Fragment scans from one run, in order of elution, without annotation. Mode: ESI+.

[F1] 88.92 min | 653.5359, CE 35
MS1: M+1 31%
    389.2737 24
    403.3290 34
    579.5426 21
    593.5989 30
    609.1426 22
    617.1943 27
    635.5429 1000
    636.4814 42

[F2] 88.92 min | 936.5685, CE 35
    353.3446 73
    373.2840 110
    401.4823 67
    419.0626 67
    549.1826 102
    577.5951 69
    595.3715 75
    625.5500 80
    638.2109 65
    815.4186 265
    917.7654 151
    918.7283 250
    919.5429 1000
    925.9600 80

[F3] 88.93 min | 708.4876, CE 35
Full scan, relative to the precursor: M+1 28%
    233.0296 31
    265.0341 26
    277.2217 75
    278.2131 25
    309.2102 30
    322.3238 39
    364.8543 31
    579.1026 43
    619.4852 26
    647.4872 57
    666.6958 27
    690.7583 68
    691.4853 1000
    692.4302 143

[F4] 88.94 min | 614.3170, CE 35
    303.1790 229
    432.4125 173
    455.3621 211
    467.1706 184
    485.6714 245
    487.2061 205
    547.2778 202
    554.7336 212
    567.6236 593
    568.3668 623
    573.1571 210
    577.9013 303
    595.6889 1000
    596.6216 814

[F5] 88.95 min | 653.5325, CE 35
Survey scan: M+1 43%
    261.0604 23
    265.1859 23
    283.2339 26
    323.3673 26
    403.3896 38
    406.9892 26
    493.6815 27
    593.7900 44
    622.9336 23
    625.1613 29
    625.9760 26
    630.4447 25
    634.9534 216
    635.6258 1000

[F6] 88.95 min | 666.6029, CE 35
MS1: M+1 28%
    447.6961 201
    550.1711 165
    588.2147 192
    590.5098 198
    594.2073 154
    606.3719 441
    607.7709 237
    609.4107 205
    611.1196 202
    621.8420 156
    636.5029 186
    643.4673 348
    648.4622 1000
    649.3400 507

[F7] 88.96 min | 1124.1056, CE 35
    674.5066 946
    767.4098 496
    778.0224 317
    795.7625 1000
    841.7312 318
    879.2780 308
    891.4940 867
    941.0488 397
    988.9492 858
    990.1121 457
    990.8279 587
    1087.3252 553
    1101.9435 700
    1122.5317 649

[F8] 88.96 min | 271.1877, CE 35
    110.8529 85
    123.0583 98
    136.9655 156
    147.0138 146
    164.9033 129
    197.2116 130
    209.1242 94
    211.1575 208
    214.9668 220
    220.9652 129
    229.1492 167
    230.0011 220
    253.1743 1000
    254.2350 202

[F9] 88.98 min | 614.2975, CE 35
    351.3359 128
    453.1124 95
    464.3577 107
    553.4288 126
    554.7519 110
    567.3857 500
    568.1346 117
    568.8830 120
    569.7914 110
    579.5701 116
    585.7513 126
    595.3441 511
    596.3948 1000
    604.6705 226

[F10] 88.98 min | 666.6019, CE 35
    266.2423 111
    424.4357 127
    462.7828 223
    465.4347 300
    503.3864 122
    536.3969 131
    602.4776 140
    620.1689 174
    625.6407 169
    630.5832 115
    639.3807 118
    647.8546 234
    648.7125 1000
    649.6703 383

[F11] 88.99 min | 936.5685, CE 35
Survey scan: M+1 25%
    329.0984 100
    502.4981 90
    592.6323 96
    625.3975 92
    815.3201 180
    835.7560 93
    862.0601 92
    891.5381 101
    901.3438 139
    907.9462 91
    908.7385 113
    917.7833 178
    918.7872 323
    919.4286 1000

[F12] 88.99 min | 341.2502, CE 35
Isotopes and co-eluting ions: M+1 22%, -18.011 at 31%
    109.0071 26
    111.0380 22
    123.0314 32
    169.1560 21
    175.1337 21
    247.1390 22
    249.2077 29
    297.2787 32
    301.2343 42
    307.2769 71
    314.3371 125
    315.2375 25
    325.2977 1000

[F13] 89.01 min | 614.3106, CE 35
    308.2452 183
    361.3560 188
    553.5223 181
    555.4604 205
    557.2953 202
    565.6243 342
    567.4550 533
    568.1169 307
    577.7258 273
    578.5707 209
    595.5988 1000
    596.3472 852
    596.9962 550
    599.1065 155

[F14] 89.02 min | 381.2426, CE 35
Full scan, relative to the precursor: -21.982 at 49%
    209.0274 26
    323.2801 56
    325.1309 27
    335.2212 43
    339.9272 55
    353.6830 23
    363.1918 1000
    364.2119 33

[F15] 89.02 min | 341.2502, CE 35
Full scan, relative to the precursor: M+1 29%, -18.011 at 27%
    137.1510 21
    175.1343 21
    301.3414 32
    307.3800 80
    324.3160 289
    325.3574 1000

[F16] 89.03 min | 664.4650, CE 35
    277.3203 98
    279.2834 45
    321.1630 67
    453.1417 73
    535.3269 66
    551.2621 42
    559.4039 72
    607.3505 48
    608.4885 93
    629.3382 60
    641.6138 42
    645.5846 74
    646.5771 231
    647.4539 1000

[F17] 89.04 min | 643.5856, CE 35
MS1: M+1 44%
    373.3938 97
    392.4198 131
    401.4385 117
    473.5327 102
    489.4749 102
    568.8653 130
    585.7155 92
    586.9818 195
    597.6848 97
    599.4357 93
    618.9400 157
    624.7355 412
    625.5272 1000
    626.6418 143

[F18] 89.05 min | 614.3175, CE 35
    179.0881 225
    283.1181 184
    342.2785 272
    351.2650 211
    441.4997 372
    509.2714 284
    550.0273 225
    567.4578 506
    568.1401 636
    572.6022 226
    595.4992 811
    596.3740 1000
    597.2849 657
    605.5660 211

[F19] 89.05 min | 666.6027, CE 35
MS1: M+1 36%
    313.2630 83
    336.6596 83
    445.2863 110
    495.8715 83
    567.9863 90
    601.9712 90
    620.7876 99
    622.6342 129
    634.9411 85
    638.3982 141
    647.1983 114
    648.4951 1000
    649.3345 402
    657.3188 114

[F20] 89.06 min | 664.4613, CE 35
    265.0630 37
    277.1722 82
    309.0726 61
    445.9374 55
    518.3431 35
    535.2249 127
    559.1749 51
    603.4166 66
    604.3201 31
    608.0167 37
    628.4029 61
    645.8729 32
    646.6953 174
    647.4354 1000

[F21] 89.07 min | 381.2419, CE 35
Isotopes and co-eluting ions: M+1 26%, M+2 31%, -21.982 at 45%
    309.3163 22
    311.6919 25
    321.3198 48
    322.6704 46
    335.2958 28
    337.4071 36
    340.1428 50
    345.4006 30
    363.2846 1000
    371.8918 49

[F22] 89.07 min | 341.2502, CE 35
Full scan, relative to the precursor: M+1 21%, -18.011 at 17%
    109.0627 35
    137.0594 23
    175.0288 22
    296.7401 24
    301.2715 39
    307.2704 59
    325.3142 1000

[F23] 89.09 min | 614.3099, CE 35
    509.2883 226
    516.3488 208
    555.5452 334
    565.2059 222
    567.5424 327
    568.2504 275
    573.3362 326
    577.5066 207
    578.5840 267
    595.4501 885
    596.2866 1000
    596.9333 566
    597.8197 256
    604.4178 225

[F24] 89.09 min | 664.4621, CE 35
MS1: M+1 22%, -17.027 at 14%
    277.2673 70
    309.0117 54
    321.2643 37
    353.1426 56
    535.3072 80
    551.2133 56
    552.5032 36
    559.3555 35
    603.4852 34
    606.9318 60
    608.5306 80
    645.4498 44
    646.8420 439
    647.4531 1000

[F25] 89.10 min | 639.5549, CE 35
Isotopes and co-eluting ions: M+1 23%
    371.4367 258
    387.2056 433
    388.0813 109
    389.2947 1000
    407.4269 110
    430.0400 107
    565.3813 141
    579.4401 161
    602.8456 110
    611.5086 318
    620.8762 768
    621.5533 865
    622.2406 304
    630.3353 123

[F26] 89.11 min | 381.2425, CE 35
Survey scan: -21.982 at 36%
    178.9257 21
    222.9795 25
    247.7603 20
    278.8217 22
    323.1370 89
    335.2550 29
    339.9299 41
    353.3382 37
    360.8443 22
    363.3174 1000
    364.4204 29

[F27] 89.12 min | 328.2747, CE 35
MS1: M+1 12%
    129.0728 52
    142.8896 42
    144.0321 34
    213.2428 42
    214.1857 48
    227.2142 35
    228.2395 42
    249.1488 44
    250.2565 66
    282.2921 65
    291.2258 42
    300.3716 32
    309.2308 346
    310.2867 1000

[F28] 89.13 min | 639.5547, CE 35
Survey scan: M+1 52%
    205.0135 139
    369.3411 148
    371.3161 151
    387.3985 349
    388.6602 118
    389.4120 739
    406.9339 531
    551.3662 169
    579.6990 134
    595.4166 129
    603.6509 126
    611.6478 300
    621.1277 918
    621.8726 1000

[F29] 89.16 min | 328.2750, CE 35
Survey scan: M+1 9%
    128.9726 55
    141.0380 34
    142.9536 31
    143.9479 28
    155.1189 31
    213.0575 34
    214.0913 50
    227.1839 30
    228.1534 50
    282.3029 61
    292.2709 46
    299.2546 49
    309.2495 331
    310.2507 1000

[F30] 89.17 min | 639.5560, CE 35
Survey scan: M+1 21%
    273.1440 90
    303.0071 65
    369.2943 85
    371.3379 149
    387.3542 357
    389.4375 593
    407.0916 160
    465.4692 89
    579.4200 107
    592.8299 96
    597.6726 116
    611.4337 172
    621.3630 1000
    622.1044 198

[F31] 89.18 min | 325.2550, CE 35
    94.9819 23
    109.0208 25
    157.1309 49
    171.0111 29
    185.0320 30
    212.0303 25
    213.0990 44
    247.2328 112
    267.2781 55
    268.3298 300
    269.1910 1000
    279.1089 26
    289.1711 33
    307.3206 427

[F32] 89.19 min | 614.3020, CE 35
    366.8564 177
    403.8548 174
    432.9739 159
    439.5065 194
    499.7684 140
    525.4625 168
    557.3254 137
    567.3604 421
    568.0375 275
    577.3956 160
    583.5015 143
    591.4290 170
    595.6246 789
    596.9753 1000

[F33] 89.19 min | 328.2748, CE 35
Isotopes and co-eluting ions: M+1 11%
    111.0910 42
    128.9996 57
    131.0105 32
    143.0370 63
    169.0627 35
    213.2045 46
    214.1616 51
    226.9846 42
    228.1281 61
    249.2169 48
    281.2920 42
    282.3547 72
    292.3563 47
    310.2923 1000

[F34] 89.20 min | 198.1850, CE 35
    69.0461 514
    79.0103 237
    81.0312 453
    82.9712 1000
    85.9875 212
    93.0174 530
    95.0628 632
    97.0848 990
    100.0255 345
    107.0056 510
    111.0249 299
    113.9326 373
    121.1444 606
    180.1158 294

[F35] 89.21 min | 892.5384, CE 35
    309.3665 114
    314.8560 144
    373.2801 208
    397.4296 286
    440.9485 117
    459.0662 264
    484.9475 112
    655.3721 117
    699.6849 158
    771.2890 302
    846.1556 380
    873.9312 384
    874.6005 262
    875.4955 1000

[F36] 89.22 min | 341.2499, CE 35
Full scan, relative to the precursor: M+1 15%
    121.0749 26
    135.0818 26
    173.0291 26
    245.1984 21
    305.3118 38
    323.2680 1000

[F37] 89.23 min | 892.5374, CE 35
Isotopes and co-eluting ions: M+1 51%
    293.2679 96
    347.3624 147
    372.9334 284
    441.3334 219
    652.4457 102
    655.1591 86
    707.4380 92
    728.6146 165
    771.2358 182
    851.6700 80
    862.2979 130
    874.1222 443
    875.1649 1000
    875.7688 394

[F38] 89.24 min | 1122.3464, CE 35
    778.0182 155
    857.9414 99
    866.0044 87
    869.4135 108
    878.1356 359
    879.0419 77
    890.2576 388
    891.3241 175
    970.0206 55
    990.1089 1000
    990.9856 151
    1075.1169 59
    1103.8190 114
    1104.7061 78

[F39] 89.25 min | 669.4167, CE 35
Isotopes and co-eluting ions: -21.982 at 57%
    287.1277 292
    331.3770 449
    347.3411 288
    374.8824 180
    403.3464 187
    419.3801 1000
    435.3444 183
    463.5442 348
    523.4166 209
    557.4297 794
    597.4059 608
    623.3675 907
    650.7485 716
    651.5333 991

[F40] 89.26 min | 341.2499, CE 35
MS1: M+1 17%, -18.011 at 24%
    121.0776 32
    135.0301 27
    173.1354 28
    186.9928 25
    247.2954 33
    299.2234 21
    305.2657 35
    323.2108 1000

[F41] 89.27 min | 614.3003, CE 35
    283.2521 242
    395.3768 217
    474.9633 351
    553.3325 405
    556.9124 505
    568.0073 403
    568.7561 215
    572.7441 216
    577.7281 350
    586.0309 218
    590.8713 303
    595.4141 1000
    596.3714 744
    597.4267 502

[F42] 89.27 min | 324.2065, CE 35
    212.1384 31
    268.1374 1000

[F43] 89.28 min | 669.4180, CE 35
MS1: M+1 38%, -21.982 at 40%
    287.1382 426
    331.1833 193
    391.3326 263
    419.3503 940
    435.4199 357
    436.3731 371
    463.4043 190
    557.4415 593
    597.5187 531
    598.5882 228
    623.0673 249
    647.6454 236
    650.3516 522
    651.3961 1000

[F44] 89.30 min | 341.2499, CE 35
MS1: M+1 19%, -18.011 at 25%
    121.0292 23
    135.1561 26
    173.0632 26
    247.2782 36
    305.3350 43
    323.2721 1000

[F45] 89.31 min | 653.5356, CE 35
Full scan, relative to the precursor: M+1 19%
    247.2567 23
    265.3274 55
    309.2801 46
    311.1443 25
    323.3360 41
    363.0585 23
    385.3977 31
    387.3207 37
    469.4162 37
    593.4653 24
    595.6394 29
    599.5886 42
    634.9330 203
    635.6577 1000

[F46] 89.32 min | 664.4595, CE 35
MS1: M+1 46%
    220.8913 46
    265.1770 40
    324.2595 50
    343.1917 74
    353.3020 40
    452.7913 43
    535.3629 70
    603.3041 62
    604.2996 56
    609.4268 42
    633.2790 76
    646.8536 370
    647.4772 1000
    648.3823 583

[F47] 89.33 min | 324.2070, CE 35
    212.1450 29
    268.1579 1000

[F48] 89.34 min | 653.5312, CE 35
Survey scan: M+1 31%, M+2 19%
    265.2863 51
    389.4767 50
    403.2667 47
    443.4951 42
    579.0753 24
    590.3973 26
    594.4183 25
    595.6128 28
    599.5521 33
    618.1927 25
    629.6896 27
    634.9852 178
    635.6369 1000
    636.7083 63

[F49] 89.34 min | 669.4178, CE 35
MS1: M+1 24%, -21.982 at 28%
    243.1696 163
    287.2711 162
    375.2167 130
    419.4156 307
    420.3246 173
    435.3477 182
    463.3715 157
    557.4274 328
    581.4609 164
    597.8183 163
    623.5040 605
    633.2534 154
    641.0950 141
    651.2652 1000

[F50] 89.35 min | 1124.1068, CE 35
    525.5010 209
    780.2927 313
    881.2389 196
    919.1492 579
    931.9290 459
    968.0682 467
    972.8906 326
    990.9812 458
    992.3923 429
    1017.2673 215
    1065.1318 143
    1069.8721 215
    1106.1670 983
    1115.2324 1000

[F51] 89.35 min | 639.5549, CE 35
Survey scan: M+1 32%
    249.2038 97
    371.3359 200
    373.3647 108
    387.3989 332
    389.3862 934
    390.2601 257
    407.1802 605
    594.2296 150
    604.3989 96
    611.5682 134
    612.7836 110
    621.6396 1000
    622.4911 550
    631.3839 99

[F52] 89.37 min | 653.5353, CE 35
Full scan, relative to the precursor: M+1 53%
    247.0614 43
    323.2697 33
    367.1022 61
    385.3392 39
    397.4269 66
    403.4063 40
    406.9281 26
    465.0546 39
    471.5364 26
    497.4720 31
    593.5420 48
    625.6818 30
    634.9078 298
    635.6377 1000

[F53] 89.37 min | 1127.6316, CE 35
    641.3452 291
    867.4922 161
    894.5432 278
    914.8337 337
    918.2118 105
    1012.8192 193
    1032.9719 403
    1067.6360 810
    1108.5369 1000
    1109.4424 203
    1110.5930 346
    1125.6587 171

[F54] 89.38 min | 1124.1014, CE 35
    369.1401 426
    525.1893 794
    660.3712 411
    661.5582 653
    679.0909 905
    790.8560 538
    863.7455 492
    900.1047 843
    912.8893 426
    960.8168 458
    991.2136 412
    1037.7863 690
    1078.4580 1000
    1107.2286 556

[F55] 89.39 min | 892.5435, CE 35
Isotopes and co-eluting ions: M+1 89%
    295.1358 75
    373.2550 187
    417.3478 67
    592.8192 47
    595.4192 50
    694.3278 48
    725.4183 49
    771.3591 107
    821.0012 84
    830.7945 62
    847.4561 77
    870.6068 55
    875.3727 1000
    876.3525 448

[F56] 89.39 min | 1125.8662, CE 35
    464.1835 197
    695.7665 469
    722.4276 398
    740.6744 339
    755.6187 1000
    843.8507 472
    872.2393 492
    879.8833 538
    1005.0039 397
    1033.1140 411
    1046.0239 458
    1084.4867 197
    1096.4049 206
    1108.0441 585

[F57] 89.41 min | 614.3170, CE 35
    441.3476 214
    463.5310 169
    539.3386 293
    540.0261 158
    551.3262 184
    553.4094 167
    564.2970 150
    567.6460 494
    568.6177 166
    582.1487 192
    591.2566 160
    595.4974 913
    596.4666 1000
    597.3875 213

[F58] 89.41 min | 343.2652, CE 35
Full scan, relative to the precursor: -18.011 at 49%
    109.1036 38
    123.0593 44
    248.9573 25
    283.2668 21
    297.3068 34
    301.2377 47
    307.3289 46
    325.2650 1000

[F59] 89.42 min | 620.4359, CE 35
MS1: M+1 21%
    265.2738 24
    277.2679 117
    303.1125 28
    321.1550 62
    365.0367 27
    490.4806 24
    491.3389 49
    515.2965 37
    559.4318 31
    574.2415 39
    601.5082 68
    602.7262 265
    603.4523 1000
    604.6215 42

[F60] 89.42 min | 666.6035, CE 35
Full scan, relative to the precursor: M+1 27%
    290.1308 59
    327.2421 58
    387.2268 52
    464.9021 96
    481.8632 60
    522.2896 102
    525.3609 114
    594.6404 52
    619.9819 92
    620.6496 101
    622.1973 72
    630.0021 64
    648.5537 1000
    649.4539 533

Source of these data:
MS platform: LTQ-FT (Thermo Fisher Scientific)
Sample: blank injection
Dataset: LC-MS analysis of parsley
